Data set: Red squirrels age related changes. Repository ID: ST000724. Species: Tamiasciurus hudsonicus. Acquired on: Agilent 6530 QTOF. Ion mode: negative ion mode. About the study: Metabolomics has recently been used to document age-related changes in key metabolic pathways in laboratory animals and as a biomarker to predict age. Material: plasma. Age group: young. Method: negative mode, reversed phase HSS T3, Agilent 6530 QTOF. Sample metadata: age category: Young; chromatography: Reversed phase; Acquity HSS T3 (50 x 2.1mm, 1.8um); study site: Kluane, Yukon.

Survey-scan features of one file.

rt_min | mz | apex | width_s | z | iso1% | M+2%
0.68 | 285.082 | 3.9e3 | 4 | - | - | -
0.68 | 324.093 | 3.9e3 | 4 | - | - | -
0.68 | 308.098 | 3.7e3 | 4 | - | - | -
0.68 | 287.038 | 3.7e3 | 3 | - | - | -
0.68 | 103.004 | 3.4e3 | 4 | - | - | -
0.68 | 551.102 | 3.3e3 | 2 | - | - | -
0.68 | 493.141 | 3.2e3 | 2 | - | - | -
0.68 | 457.170 | 3.2e3 | 2 | - | - | -
0.68 | 445.081 | 3.0e3 | 2 | - | - | -
0.68 | 155.011 | 2.9e3 | 4 | - | - | -
0.68 | 447.065 | 2.7e3 | 4 | - | - | -
0.68 | 71.015 | 2.6e3 | 4 | - | - | -
0.68 | 347.081 | 2.6e3 | 3 | - | - | -
0.68 | 99.009 | 2.6e3 | 4 | - | - | -
0.68 | 746.071 | 2.5e3 | 2 | - | - | -
0.68 | 638.188 | 2.3e3 | 2 | - | - | -
0.68 | 293.059 | 2.3e3 | 4 | - | - | -
0.68 | 162.075 | 2.2e3 | 5 | - | - | -
0.68 | 610.080 | 2.1e3 | 4 | - | - | -
0.68 | 570.198 | 2.1e3 | 2 | - | - | -
0.68 | 354.047 | 2.0e3 | 4 | - | - | -
0.68 | 226.058 | 1.9e3 | 4 | - | - | -
0.68 | 322.017 | 1.8e3 | 3 | - | - | -
0.68 | 143.036 | 1.7e3 | 3 | - | - | -
0.68 | 256.985 | 1.7e3 | 3 | - | - | -
0.68 | 405.953 | 1.7e3 | 5 | - | - | -
0.68 | 206.067 | 1.5e3 | 5 | - | - | -
0.68 | 421.035 | 1.3e3 | 4 | - | - | -
0.68 | 288.037 | 6.8e3 | 4 | - | - | -
0.68 | 243.061 | 6.5e3 | 6 | 1 | 19 | -
0.68 | 550.962 | 5.7e3 | 4 | - | - | -
0.68 | 387.114 | 5.6e3 | 2 | - | - | -
0.68 | 169.012 | 5.5e3 | 3 | - | - | -
0.68 | 630.153 | 5.0e3 | 2 | - | - | -
0.68 | 125.017 | 4.6e3 | 3 | - | - | -
0.68 | 688.110 | 4.3e3 | 2 | - | - | -
0.68 | 214.067 | 4.2e3 | 3 | - | - | -
0.68 | 162.977 | 3.7e3 | 4 | - | - | -
0.68 | 555.070 | 2.9e3 | 3 | - | - | -
0.68 | 486.145 | 2.8e3 | 3 | - | - | -
0.68 | 351.059 | 2.8e3 | 3 | - | - | -
0.68 | 610.918 | 2.6e3 | 5 | - | - | -
0.68 | 159.077 | 2.5e3 | 3 | - | - | -
0.68 | 228.969 | 2.4e3 | 3 | - | - | -
0.68 | 779.155 | 2.2e3 | 2 | - | - | -
0.68 | 362.105 | 2.1e3 | 2 | - | - | -
0.68 | 539.137 | 2.1e3 | 3 | - | - | -
0.68 | 632.196 | 2.1e3 | 3 | - | - | -
0.68 | 178.060 | 2.0e3 | 3 | - | - | -
0.68 | 236.076 | 2.0e3 | 2 | - | - | -
0.68 | 154.056 | 1.9e3 | 3 | - | - | -
0.68 | 201.988 | 1.8e3 | 11 | - | - | -
0.68 | 580.193 | 1.7e3 | 2 | - | - | -
0.68 | 835.118 | 1.7e3 | 2 | - | - | -
0.68 | 423.032 | 1.7e3 | 5 | - | - | -
0.68 | 260.071 | 1.6e3 | 4 | - | - | -
0.68 | 597.094 | 1.4e3 | 2 | - | - | -
0.68 | 182.983 | 1.3e3 | 3 | - | - | -
0.68 | 488.157 | 1.2e3 | 2 | - | - | -
0.69 | 552.959 | 7.4e3 | 4 | 1 | 14 | -
0.69 | 201.802 | 5.1e3 | 7 | - | - | -
0.69 | 403.955 | 4.6e3 | 3 | - | - | -
0.69 | 401.959 | 3.6e3 | 5 | - | - | -
0.69 | 126.020 | 3.4e3 | 6 | - | - | -
0.69 | 283.059 | 2.7e3 | 4 | - | - | -
0.69 | 326.104 | 2.2e3 | 3 | - | - | -
0.69 | 176.053 | 2.1e3 | 4 | - | - | -
0.69 | 461.914 | 2.1e3 | 2 | - | - | -
0.69 | 341.108 | 1.9e3 | 9 | - | - | -
0.69 | 668.874 | 1.4e3 | 5 | - | - | -
0.70 | 267.070 | 4.8e3 | 3 | - | - | -
0.70 | 957.970 | 3.9e3 | 9 | - | - | -
0.70 | 487.134 | 3.3e3 | 4 | - | - | -
0.70 | 193.815 | 2.8e3 | 6 | - | - | -
0.70 | 374.102 | 2.7e3 | 4 | - | - | -
0.70 | 205.068 | 2.2e3 | 7 | - | - | -
0.70 | 459.920 | 1.6e3 | 4 | - | - | -
0.70 | 270.914 | 1.5e3 | 3 | - | - | -
0.70 | 164.976 | 1.4e3 | 5 | - | - | -
0.71 | 140.996 | 7.6e3 | 3 | - | - | -
0.71 | 116.034 | 5.9e3 | 4 | - | - | -
0.71 | 188.057 | 5.2e3 | 2 | - | - | -
0.71 | 116.071 | 5.0e3 | 10 | - | - | -
0.71 | 142.994 | 3.1e3 | 3 | - | - | -
0.71 | 315.087 | 2.6e3 | 2 | - | - | -
0.71 | 57.036 | 2.0e3 | 3 | - | - | -
0.71 | 242.054 | 1.9e3 | 4 | - | - | -
0.71 | 316.091 | 1.5e3 | 5 | - | - | -
0.71 | 241.048 | 1.4e3 | 4 | - | - | -
0.71 | 143.031 | 1.3e3 | 3 | - | - | -
0.71 | 74.026 | 1.3e3 | 3 | - | - | -
0.72 | 282.917 | 7.6e3 | 2 | - | - | -
0.72 | 284.916 | 5.3e3 | 2 | - | - | -
0.72 | 313.029 | 5.2e3 | 2 | - | - | -
0.72 | 116.000 | 4.5e3 | 3 | - | - | -
0.72 | 158.046 | 4.4e3 | 4 | - | - | -
0.72 | 288.120 | 4.2e3 | 3 | - | - | -
0.72 | 126.905 | 4.1e3 | 4 | - | - | -
0.72 | 340.877 | 4.0e3 | 3 | - | - | -
0.72 | 342.875 | 3.7e3 | 3 | - | - | -
0.72 | 202.927 | 3.4e3 | 4 | - | - | -
0.72 | 322.998 | 3.1e3 | 4 | - | - | -
0.72 | 127.040 | 2.8e3 | 4 | - | - | -
0.72 | 314.071 | 2.7e3 | 3 | - | - | -
0.72 | 204.922 | 2.3e3 | 3 | - | - | -
0.72 | 326.759 | 2.3e3 | 6 | - | - | -
0.72 | 400.834 | 1.9e3 | 3 | - | - | -
0.72 | 407.119 | 1.9e3 | 3 | - | - | -
0.72 | 113.024 | 1.9e3 | 7 | - | - | -
0.72 | 122.986 | 1.7e3 | 3 | - | - | -
0.72 | 306.059 | 1.7e3 | 3 | - | - | -
0.72 | 398.837 | 1.5e3 | 3 | - | - | -
0.72 | 338.105 | 1.5e3 | 5 | - | - | -
0.72 | 458.791 | 1.2e3 | 4 | - | - | -
0.73 | 62.992 | 4.5e3 | 4 | - | - | -
0.73 | 174.084 | 3.3e3 | 4 | - | - | -
0.73 | 286.929 | 2.9e3 | 8 | - | - | -
0.73 | 982.992 | 2.4e3 | 9 | - | - | -
0.73 | 308.924 | 1.7e3 | 3 | - | - | -
0.73 | 349.084 | 1.5e3 | 4 | - | - | -
0.73 | 324.765 | 1.2e3 | 5 | - | - | -
0.73 | 393.112 | 1.1e3 | 9 | - | - | -
0.73 | 209.029 | 3.1e3 | 8 | - | - | -
0.73 | 402.988 | 2.2e3 | 3 | - | - | -
0.73 | 370.978 | 2.1e3 | 4 | - | - | -
0.73 | 402.114 | 2.1e3 | 4 | - | - | -
0.73 | 159.033 | 2.1e3 | 9 | - | - | -
0.73 | 231.999 | 1.5e3 | 3 | - | - | -
0.73 | 324.761 | 1.5e3 | 7 | - | - | -
0.73 | 404.118 | 1.4e3 | 4 | - | - | -
0.73 | 197.020 | 1.4e3 | 6 | - | - | -
0.74 | 270.959 | 7.2e3 | 4 | - | - | -
0.74 | 388.101 | 2.8e3 | 10 | - | - | -
0.74 | 111.011 | 2.3e3 | 4 | - | - | -
0.74 | 388.872 | 1.5e3 | 3 | - | - | -
0.74 | 249.984 | 1.2e3 | 3 | - | - | -
0.74 | 390.114 | 1.2e3 | 4 | - | - | -
0.75 | 328.918 | 3.8e3 | 2 | - | - | -
0.75 | 154.917 | 2.5e3 | 8 | - | - | -
0.75 | 386.876 | 1.6e3 | 3 | - | - | -
0.75 | 264.967 | 1.5e3 | 5 | - | - | -
0.76 | 160.025 | 2.1e3 | 2 | - | - | -
0.76 | 347.020 | 1.9e3 | 4 | - | - | -
0.76 | 194.980 | 1.6e3 | 4 | - | - | -
0.76 | 213.001 | 1.6e3 | 8 | - | - | -
0.76 | 287.024 | 1.3e3 | 3 | - | - | -
0.77 | 161.044 | 4.2e3 | 8 | - | - | -
0.77 | 260.021 | 3.4e3 | 7 | - | - | -
0.78 | 208.964 | 2.7e3 | 4 | - | - | -
0.78 | 113.021 | 2.0e3 | 5 | - | - | -
0.78 | 212.997 | 1.6e3 | 5 | - | - | -
0.78 | 188.998 | 2.1e3 | 4 | - | - | -
0.78 | 288.929 | 2.0e3 | 8 | - | - | -
0.78 | 164.951 | 1.8e3 | 5 | - | - | -
0.78 | 315.068 | 1.6e3 | 3 | - | - | -
0.78 | 207.836 | 1.4e3 | 5 | - | - | -
0.79 | 289.013 | 2.4e3 | 6 | - | - | -
0.79 | 283.066 | 2.0e3 | 3 | - | - | -
0.79 | 160.960 | 1.9e3 | 5 | - | - | -
0.79 | 102.956 | 1.6e3 | 4 | - | - | -
0.79 | 176.992 | 1.5e3 | 6 | - | - | -
0.79 | 204.920 | 1.4e3 | 2 | - | - | -
0.79 | 181.062 | 1.2e3 | 3 | - | - | -
0.80 | 205.839 | 1.5e3 | 4 | - | - | -
0.80 | 204.046 | 1.2e3 | 4 | - | - | -
0.81 | 112.986 | 7.2e3 | 6 | - | - | -
0.81 | 148.041 | 5.3e3 | 5 | - | - | -
0.81 | 212.954 | 3.1e3 | 10 | - | - | -
0.81 | 154.999 | 3.1e3 | 6 | - | - | -
0.81 | 197.014 | 1.3e3 | 4 | - | - | -
0.82 | 96.961 | 3.5e3 | 8 | - | - | -
0.82 | 132.867 | 1.6e3 | 9 | - | - | -
0.82 | 134.865 | 1.5e3 | 8 | - | - | -
0.83 | 157.016 | 6.7e3 | 3 | - | - | -
0.83 | 213.889 | 4.3e3 | 3 | - | - | -
0.83 | 215.886 | 2.4e3 | 3 | - | - | -
0.83 | 143.033 | 1.7e3 | 6 | - | - | -
0.83 | 154.962 | 1.2e3 | 3 | - | - | -
0.83 | 199.023 | 7.3e3 | 2 | - | - | -
0.84 | 316.956 | 1.8e3 | 2 | - | - | -
0.84 | 160.024 | 1.7e3 | 3 | - | - | -
0.84 | 326.989 | 1.6e3 | 2 | - | - | -
0.85 | 254.982 | 6.5e3 | 7 | - | - | -
0.85 | 260.996 | 3.1e3 | 3 | - | - | -
0.89 | 204.042 | 1.4e3 | 8 | - | - | -
0.90 | 115.997 | 4.2e3 | 5 | - | - | -
0.91 | 164.012 | 5.4e3 | 3 | - | - | -
0.91 | 352.062 | 4.0e3 | 3 | - | - | -
0.91 | 187.992 | 3.1e3 | 3 | - | - | -
0.91 | 247.988 | 2.9e3 | 4 | - | - | -
0.91 | 130.040 | 1.8e3 | 4 | - | - | -
0.91 | 166.010 | 1.5e3 | 3 | - | - | -
0.91 | 195.047 | 1.4e3 | 5 | - | - | -
0.91 | 290.876 | 1.4e3 | 4 | - | - | -
0.91 | 132.867 | 1.3e3 | 33 | - | - | -
0.92 | 296.043 | 5.1e3 | 4 | - | - | -
0.92 | 351.058 | 2.2e3 | 4 | - | - | -
0.93 | 146.080 | 4.2e3 | 4 | - | - | -
0.93 | 269.025 | 2.8e3 | 9 | - | - | -
0.93 | 116.034 | 6.0e3 | 5 | - | - | -
0.93 | 216.040 | 2.2e3 | 6 | - | - | -
0.93 | 285.062 | 2.2e3 | 3 | - | - | -
0.93 | 231.070 | 1.2e3 | 6 | - | - | -
0.94 | 119.035 | 7.5e3 | 9 | 1 | 9 | -
0.94 | 127.036 | 3.4e3 | 4 | - | - | -
0.94 | 158.045 | 2.7e3 | 6 | - | - | -
0.94 | 283.052 | 1.5e3 | 6 | - | - | -
0.94 | 165.033 | 1.5e3 | 3 | - | - | -
0.95 | 251.077 | 1.5e3 | 6 | - | - | -
0.96 | 171.009 | 4.0e3 | 5 | - | - | -
0.96 | 87.009 | 3.2e3 | 8 | - | - | -
0.96 | 207.049 | 1.8e3 | 12 | - | - | -
0.96 | 424.134 | 1.4e3 | 5 | - | - | -
0.96 | 370.063 | 1.3e3 | 2 | - | - | -
0.96 | 272.077 | 1.2e3 | 6 | - | - | -
0.97 | 280.044 | 4.5e3 | 5 | - | - | -
0.97 | 177.041 | 3.4e3 | 7 | - | - | -
0.97 | 221.016 | 2.2e3 | 6 | - | - | -
0.97 | 287.041 | 2.0e3 | 5 | - | - | -
0.97 | 407.128 | 1.6e3 | 4 | - | - | -
0.97 | 371.021 | 1.2e3 | 3 | - | - | -
0.97 | 360.061 | 1.2e3 | 2 | - | - | -
0.98 | 292.082 | 4.2e3 | 6 | - | - | -
0.98 | 307.034 | 3.4e3 | 10 | - | - | -
0.98 | 231.965 | 3.4e3 | 3 | - | - | -
0.98 | 241.046 | 2.8e3 | 3 | - | - | -
0.98 | 383.121 | 2.3e3 | 4 | - | - | -
0.98 | 260.058 | 1.3e3 | 3 | - | - | -
0.98 | 300.061 | 1.2e3 | 3 | - | - | -
0.98 | 450.095 | 1.2e3 | 5 | - | - | -
0.98 | 159.030 | 3.9e3 | 9 | - | - | -
0.98 | 181.062 | 1.8e3 | 8 | - | - | -
0.98 | 232.974 | 1.7e3 | 8 | - | - | -
0.98 | 319.051 | 1.5e3 | 6 | - | - | -
0.98 | 223.081 | 1.3e3 | 5 | - | - | -
0.98 | 286.059 | 1.2e3 | 6 | - | - | -
0.99 | 233.027 | 1.6e3 | 4 | - | - | -
0.99 | 370.075 | 1.3e3 | 5 | - | - | -
0.99 | 185.015 | 1.2e3 | 4 | - | - | -
1.00 | 148.039 | 3.8e3 | 8 | - | - | -
1.00 | 190.050 | 3.2e3 | 4 | - | - | -
1.00 | 146.046 | 3.0e3 | 3 | - | - | -
1.00 | 259.041 | 2.5e3 | 3 | - | - | -
1.00 | 318.051 | 1.6e3 | 4 | - | - | -
1.00 | 411.083 | 1.4e3 | 8 | - | - | -
1.00 | 271.091 | 1.2e3 | 5 | - | - | -
1.00 | 342.067 | 1.2e3 | 5 | - | - | -
1.01 | 129.022 | 5.8e3 | 3 | - | - | -
1.01 | 137.001 | 4.5e3 | 4 | - | - | -
1.01 | 325.030 | 3.5e3 | 11 | - | - | -
1.01 | 245.062 | 2.3e3 | 11 | - | - | -
1.01 | 206.044 | 1.8e3 | 4 | - | - | -
1.01 | 399.023 | 1.7e3 | 4 | - | - | -
1.01 | 391.049 | 1.6e3 | 6 | - | - | -
1.01 | 271.046 | 1.6e3 | 6 | - | - | -
1.02 | 357.034 | 6.7e3 | 5 | - | - | -
1.02 | 315.063 | 5.3e3 | 5 | - | - | -
1.02 | 71.015 | 3.5e3 | 5 | - | - | -
1.02 | 280.041 | 3.0e3 | 3 | - | - | -
1.02 | 263.025 | 3.0e3 | 7 | - | - | -
1.02 | 377.045 | 2.8e3 | 3 | - | - | -
1.02 | 251.026 | 2.3e3 | 4 | - | - | -
1.02 | 124.015 | 1.2e3 | 7 | - | - | -
1.02 | 78.987 | 1.1e3 | 5 | - | - | -
1.03 | 224.980 | 7.2e3 | 6 | - | - | -
1.03 | 264.990 | 6.3e3 | 6 | - | - | -
1.03 | 286.971 | 4.8e3 | 5 | - | - | -
1.03 | 357.101 | 4.4e3 | 10 | - | - | -
1.03 | 136.026 | 4.1e3 | 3 | - | - | -
1.03 | 359.055 | 3.7e3 | 8 | 1 | 27 | -
1.03 | 241.043 | 2.7e3 | 3 | - | - | -
1.03 | 337.039 | 2.5e3 | 5 | - | - | -
1.03 | 251.073 | 1.5e3 | 9 | - | - | -
1.03 | 149.038 | 1.2e3 | 6 | - | - | -
1.03 | 62.992 | 5.4e3 | 6 | - | - | -
1.03 | 381.033 | 3.4e3 | 6 | - | - | -
1.04 | 111.010 | 2.5e3 | 6 | - | - | -
1.04 | 295.853 | 1.3e3 | 5 | - | - | -
1.06 | 248.981 | 2.7e3 | 4 | - | - | -
1.06 | 310.971 | 1.7e3 | 3 | - | - | -
1.07 | 208.975 | 7.3e3 | 4 | - | - | -
1.07 | 160.842 | 3.3e3 | 15 | - | - | -
1.07 | 305.029 | 3.0e3 | 5 | - | - | -
1.07 | 158.041 | 1.4e3 | 13 | - | - | -
1.07 | 252.977 | 1.2e3 | 3 | - | - | -
1.08 | 280.044 | 3.4e3 | 7 | - | - | -
1.08 | 213.889 | 3.1e3 | 14 | - | - | -
1.08 | 162.839 | 3.0e3 | 15 | - | - | -
1.08 | 215.886 | 2.2e3 | 14 | - | - | -
1.08 | 154.919 | 1.6e3 | 11 | - | - | -
1.09 | 396.046 | 1.2e3 | 13 | - | - | -
1.09 | 316.099 | 1.2e3 | 5 | - | - | -
1.09 | 327.022 | 1.1e3 | 12 | - | - | -
1.10 | 193.071 | 7.3e3 | 16 | - | - | -
1.10 | 247.044 | 4.3e3 | 4 | - | - | -
1.10 | 288.918 | 1.3e3 | 5 | - | - | -
1.10 | 315.036 | 1.2e3 | 3 | - | - | -
1.11 | 250.952 | 2.0e3 | 3 | - | - | -
1.12 | 255.822 | 1.4e3 | 16 | - | - | -
1.13 | 238.037 | 2.6e3 | 9 | - | - | -
1.13 | 335.061 | 1.8e3 | 7 | 1 | 22 | -
1.14 | 164.947 | 1.4e3 | 14 | - | - | -
1.16 | 195.810 | 3.7e3 | 11 | - | - | -
1.16 | 165.039 | 1.2e3 | 20 | - | - | -
1.18 | 229.032 | 7.0e3 | 14 | 1 | 9 | -
1.18 | 197.807 | 4.1e3 | 11 | - | - | -
1.18 | 279.858 | 4.0e3 | 6 | - | - | -
1.18 | 258.948 | 1.6e3 | 4 | - | - | -
1.18 | 281.856 | 1.2e3 | 5 | - | - | -
1.18 | 236.968 | 6.1e3 | 14 | - | - | -
1.18 | 277.860 | 4.3e3 | 7 | - | - | -
1.18 | 251.017 | 1.4e3 | 4 | - | - | -
1.18 | 241.883 | 1.4e3 | 6 | - | - | -
1.18 | 196.959 | 1.4e3 | 15 | - | - | -
1.18 | 300.994 | 1.2e3 | 4 | - | - | -
1.18 | 320.079 | 1.2e3 | 4 | - | - | -
1.18 | 341.035 | 1.2e3 | 8 | - | - | -
1.19 | 257.819 | 1.6e3 | 14 | - | - | -
1.19 | 187.021 | 1.4e3 | 4 | - | - | -
1.19 | 281.854 | 1.2e3 | 6 | - | - | -
1.20 | 167.004 | 6.3e3 | 6 | - | - | -
1.20 | 199.804 | 1.8e3 | 11 | - | - | -
1.20 | 206.986 | 1.3e3 | 6 | - | - | -
1.20 | 159.028 | 1.3e3 | 3 | - | - | -
1.21 | 268.057 | 6.2e3 | 4 | - | - | -
1.21 | 308.098 | 2.6e3 | 8 | 1 | 24 | -
1.21 | 207.050 | 1.5e3 | 13 | - | - | -
1.22 | 185.994 | 4.2e3 | 9 | - | - | -
1.22 | 240.046 | 3.5e3 | 11 | - | - | -
1.22 | 196.022 | 2.9e3 | 5 | - | - | -
1.22 | 288.880 | 2.6e3 | 6 | - | - | -
1.22 | 290.873 | 2.5e3 | 3 | - | - | -
1.22 | 247.983 | 2.5e3 | 7 | - | - | -
1.22 | 164.012 | 2.2e3 | 5 | - | - | -
1.22 | 187.990 | 1.4e3 | 5 | - | - | -
1.23 | 129.035 | 6.2e3 | 6 | - | - | -
1.23 | 396.115 | 3.5e3 | 5 | 1 | 25 | -
1.23 | 308.096 | 3.0e3 | 8 | 1 | 20 | -
1.23 | 187.993 | 1.4e3 | 11 | - | - | -
1.23 | 418.097 | 1.2e3 | 6 | - | - | -
1.24 | 310.101 | 2.0e3 | 7 | - | - | -
1.24 | 244.054 | 1.8e3 | 4 | - | - | -
1.25 | 288.119 | 7.0e3 | 6 | - | - | -
1.25 | 71.014 | 3.3e3 | 5 | - | - | -
1.26 | 191.023 | 3.2e3 | 4 | - | - | -
1.26 | 255.013 | 1.9e3 | 4 | - | - | -
1.26 | 193.018 | 1.7e3 | 6 | - | - | -
1.26 | 182.992 | 1.4e3 | 5 | - | - | -
1.26 | 172.963 | 1.3e3 | 4 | - | - | -
1.27 | 205.037 | 4.6e3 | 10 | - | - | -
1.27 | 187.024 | 2.1e3 | 10 | - | - | -
1.27 | 158.081 | 1.9e3 | 7 | - | - | -
1.27 | 227.016 | 1.5e3 | 6 | - | - | -
1.27 | 231.013 | 1.2e3 | 5 | - | - | -
1.28 | 231.098 | 2.3e3 | 6 | - | - | -
1.28 | 160.061 | 3.9e3 | 7 | - | - | -
1.28 | 155.013 | 2.1e3 | 9 | - | - | -
1.28 | 171.039 | 1.7e3 | 6 | - | - | -
1.28 | 190.067 | 1.6e3 | 5 | - | - | -
1.28 | 125.018 | 1.3e3 | 7 | - | - | -
1.28 | 169.047 | 1.2e3 | 7 | - | - | -
1.30 | 139.002 | 1.3e3 | 7 | - | - | -
1.31 | 291.036 | 1.6e3 | 5 | - | - | -
1.31 | 404.129 | 1.2e3 | 3 | - | - | -
1.32 | 218.048 | 1.2e3 | 6 | - | - | -
1.33 | 188.056 | 6.4e3 | 6 | - | - | -
1.33 | 240.025 | 1.6e3 | 5 | - | - | -
1.33 | 320.075 | 6.6e3 | 4 | - | - | -
1.33 | 216.043 | 3.2e3 | 7 | - | - | -
1.33 | 99.009 | 2.6e3 | 8 | - | - | -
1.34 | 385.100 | 7.5e3 | 6 | 1 | 22 | -
1.34 | 383.120 | 6.8e3 | 5 | 1 | 23 | -
1.34 | 407.083 | 5.8e3 | 6 | 1 | 19 | -
1.34 | 342.056 | 4.4e3 | 5 | - | - | -
1.34 | 238.025 | 4.2e3 | 9 | - | - | -
1.34 | 285.061 | 2.1e3 | 5 | - | - | -
1.34 | 470.129 | 1.5e3 | 8 | - | - | -
1.34 | 300.016 | 1.4e3 | 10 | - | - | -
1.34 | 314.988 | 1.3e3 | 3 | - | - | -
1.35 | 248.054 | 7.0e3 | 9 | - | - | -
1.35 | 185.007 | 6.0e3 | 8 | - | - | -
1.35 | 306.055 | 3.1e3 | 8 | - | - | -
1.36 | 405.112 | 1.2e3 | 7 | - | - | -
1.37 | 136.991 | 3.3e3 | 5 | - | - | -
1.37 | 206.986 | 1.3e3 | 5 | - | - | -
1.37 | 230.997 | 1.2e3 | 4 | - | - | -
1.39 | 511.143 | 4.3e3 | 5 | 1 | 30 | -
1.39 | 324.073 | 4.2e3 | 10 | - | - | -
1.39 | 341.030 | 3.5e3 | 6 | - | - | -
1.39 | 311.049 | 2.5e3 | 4 | - | - | -
1.39 | 379.087 | 3.7e3 | 17 | - | - | -
1.39 | 374.150 | 2.2e3 | 3 | - | - | -
1.39 | 88.988 | 1.3e3 | 15 | - | - | -
1.40 | 260.025 | 3.0e3 | 4 | - | - | -
1.40 | 201.040 | 1.7e3 | 2 | - | - | -
1.42 | 347.109 | 6.5e3 | 4 | - | - | -
1.42 | 191.018 | 2.1e3 | 10 | - | - | -
1.42 | 188.049 | 1.4e3 | 4 | - | - | -
1.42 | 283.039 | 1.2e3 | 6 | - | - | -
1.44 | 147.028 | 7.4e3 | 6 | - | - | -
